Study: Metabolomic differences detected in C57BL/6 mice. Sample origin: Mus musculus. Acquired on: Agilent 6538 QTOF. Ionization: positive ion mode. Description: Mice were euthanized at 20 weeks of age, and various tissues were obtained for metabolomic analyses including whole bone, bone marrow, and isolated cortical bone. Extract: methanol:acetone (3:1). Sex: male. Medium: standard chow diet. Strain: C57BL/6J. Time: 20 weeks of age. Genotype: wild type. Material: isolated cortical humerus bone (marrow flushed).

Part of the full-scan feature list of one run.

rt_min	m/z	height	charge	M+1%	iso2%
3.00	346.012	7.2e3	-	-	-
3.00	372.238	5.1e3	-	-	-
3.00	584.369	4.3e3	1	35	-
3.00	324.234	3.6e3	-	-	-
3.00	534.138	2.5e3	-	-	-
3.00	426.150	2.1e3	-	-	-
3.00	652.983	2.1e3	-	-	-
3.00	178.117	1.8e3	-	-	-
3.00	309.043	1.5e3	-	-	-
3.00	398.193	1.5e3	-	-	-
3.00	249.031	1.3e3	-	-	-
3.02	259.276	5.3e3	-	-	-
3.02	643.288	4.0e3	1	41	-
3.02	576.376	3.7e3	2	60	-
3.02	359.150	3.2e3	-	-	-
3.02	312.021	2.5e3	-	-	-
3.02	563.853	2.5e3	-	-	-
3.02	310.303	2.3e3	-	-	-
3.02	252.224	2.3e3	-	-	-
3.02	402.096	2.3e3	-	-	-
3.02	502.003	1.7e3	-	-	-
3.02	333.112	1.6e3	-	-	-
3.02	592.857	1.6e3	2	74	-
3.02	297.050	1.4e3	-	-	-
3.02	655.340	1.4e3	-	-	-
3.02	180.147	1.4e3	-	-	-
3.04	260.050	6.0e3	-	-	-
3.04	340.349	5.9e3	-	-	-
3.04	497.812	5.5e3	-	-	-
3.04	464.997	3.5e3	-	-	-
3.04	570.346	2.9e3	2	109	-
3.04	252.987	2.5e3	-	-	-
3.04	438.937	2.1e3	-	-	-
3.04	562.863	2.0e3	-	-	-
3.04	575.816	1.8e3	-	-	-
3.04	268.958	1.7e3	-	-	-
3.04	200.231	1.5e3	-	-	-
3.04	509.778	1.3e3	-	-	-
3.04	979.594	1.2e3	-	-	-
3.07	146.014	4.9e3	-	-	-
3.07	304.292	3.4e3	-	-	-
3.07	281.985	2.8e3	-	-	-
3.07	617.850	1.9e3	-	-	-
3.07	1082.619	1.7e3	-	-	-
3.07	588.335	1.2e3	-	-	-
3.09	459.270	7.7e3	-	-	-
3.09	541.841	5.8e3	-	-	-
3.09	431.002	4.9e3	-	-	-
3.09	582.302	4.8e3	-	-	-
3.09	553.807	4.3e3	-	-	-
3.09	380.008	3.4e3	-	-	-
3.09	370.951	3.1e3	-	-	-
3.09	286.305	2.9e3	-	-	-
3.09	342.070	2.3e3	-	-	-
3.09	352.988	2.1e3	-	-	-
3.09	578.314	1.9e3	-	-	-
3.11	560.786	7.9e3	2	53	-
3.11	541.833	6.4e3	-	-	-
3.11	270.969	6.0e3	-	-	-
3.11	302.965	4.9e3	-	-	-
3.11	169.032	3.9e3	-	-	-
3.11	254.244	3.8e3	-	-	-
3.11	549.828	3.0e3	-	-	-
3.11	188.026	2.5e3	-	-	-
3.11	321.092	1.9e3	-	-	-
3.11	242.283	1.5e3	-	-	-
3.11	490.907	1.3e3	-	-	-
3.11	273.160	1.3e3	-	-	-
3.11	547.832	1.3e3	-	-	-
3.14	380.137	3.5e3	-	-	-
3.14	625.333	3.5e3	-	-	-
3.14	501.232	3.3e3	-	-	-
3.14	426.351	3.0e3	-	-	-
3.14	252.025	3.0e3	-	-	-
3.14	1081.611	2.9e3	-	-	-
3.14	318.940	2.7e3	-	-	-
3.14	617.227	2.4e3	-	-	-
3.14	539.852	2.3e3	-	-	-
3.14	517.835	2.2e3	-	-	-
3.14	620.402	2.1e3	-	-	-
3.14	373.239	2.0e3	-	-	-
3.14	389.243	1.7e3	-	-	-
3.14	316.157	1.6e3	-	-	-
3.14	634.971	1.6e3	-	-	-
3.14	447.894	1.5e3	-	-	-
3.14	517.004	1.5e3	-	-	-
3.14	789.374	1.3e3	-	-	-
3.16	214.248	8.3e3	-	-	-
3.16	400.334	7.7e3	-	-	-
3.16	565.217	7.4e3	-	-	-
3.16	536.286	6.5e3	-	-	-
3.16	250.950	6.2e3	-	-	-
3.16	558.301	4.7e3	2	41	-
3.16	286.947	2.5e3	-	-	-
3.16	460.277	2.4e3	-	-	-
3.16	693.321	2.1e3	-	-	-
3.16	554.306	2.0e3	-	-	-
3.16	344.997	1.7e3	-	-	-
3.16	628.895	1.7e3	-	-	-
3.16	235.980	1.6e3	-	-	-
